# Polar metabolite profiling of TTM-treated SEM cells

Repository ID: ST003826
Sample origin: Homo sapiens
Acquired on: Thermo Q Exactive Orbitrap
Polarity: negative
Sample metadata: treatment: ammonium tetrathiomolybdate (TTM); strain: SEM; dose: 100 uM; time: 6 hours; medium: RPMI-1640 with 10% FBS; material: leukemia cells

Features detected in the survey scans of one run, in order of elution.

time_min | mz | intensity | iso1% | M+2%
9.03 | 224.056 | 4.0e5 | - | -
9.03 | 293.068 | 3.8e5 | - | -
9.03 | 787.118 | 3.5e5 | - | -
9.03 | 82.030 | 3.0e5 | - | -
9.05 | 127.051 | 2.0e6 | - | -
9.05 | 173.045 | 1.6e6 | - | -
9.05 | 106.041 | 1.1e6 | - | -
9.05 | 271.003 | 8.7e5 | - | -
9.05 | 418.067 | 7.9e5 | - | -
9.05 | 109.040 | 5.5e5 | - | -
9.05 | 111.020 | 4.4e5 | - | -
9.05 | 436.077 | 4.2e5 | - | -
9.05 | 146.059 | 3.2e5 | - | -
9.05 | 349.056 | 3.0e5 | - | -
9.05 | 169.050 | 2.4e5 | - | -
9.07 | 295.885 | 2.2e6 | 9 | 68
9.07 | 437.074 | 2.1e6 | 13 | -
9.07 | 121.029 | 2.1e6 | - | -
9.07 | 257.981 | 1.9e6 | - | -
9.07 | 456.086 | 1.8e6 | - | -
9.07 | 325.058 | 1.8e6 | - | -
9.07 | 409.078 | 1.0e6 | - | -
9.07 | 342.062 | 8.2e5 | - | -
9.07 | 465.069 | 7.9e5 | - | -
9.07 | 259.984 | 6.3e5 | - | -
9.07 | 299.880 | 3.9e5 | - | -
9.07 | 163.113 | 3.4e5 | - | -
9.07 | 352.068 | 3.2e5 | - | -
9.07 | 312.072 | 3.1e5 | - | -
9.07 | 453.105 | 2.4e5 | - | -
9.09 | 419.063 | 2.3e6 | 17 | -
9.09 | 236.019 | 4.7e5 | - | -
9.09 | 130.998 | 2.5e5 | - | -
9.11 | 165.019 | 2.4e6 | - | -
9.11 | 373.077 | 2.7e5 | - | -
9.11 | 125.035 | 2.7e5 | - | -
9.11 | 273.091 | 2.5e5 | - | -
9.11 | 435.077 | 2.4e5 | - | -
9.13 | 184.025 | 2.4e6 | - | -
9.13 | 171.030 | 2.1e6 | - | -
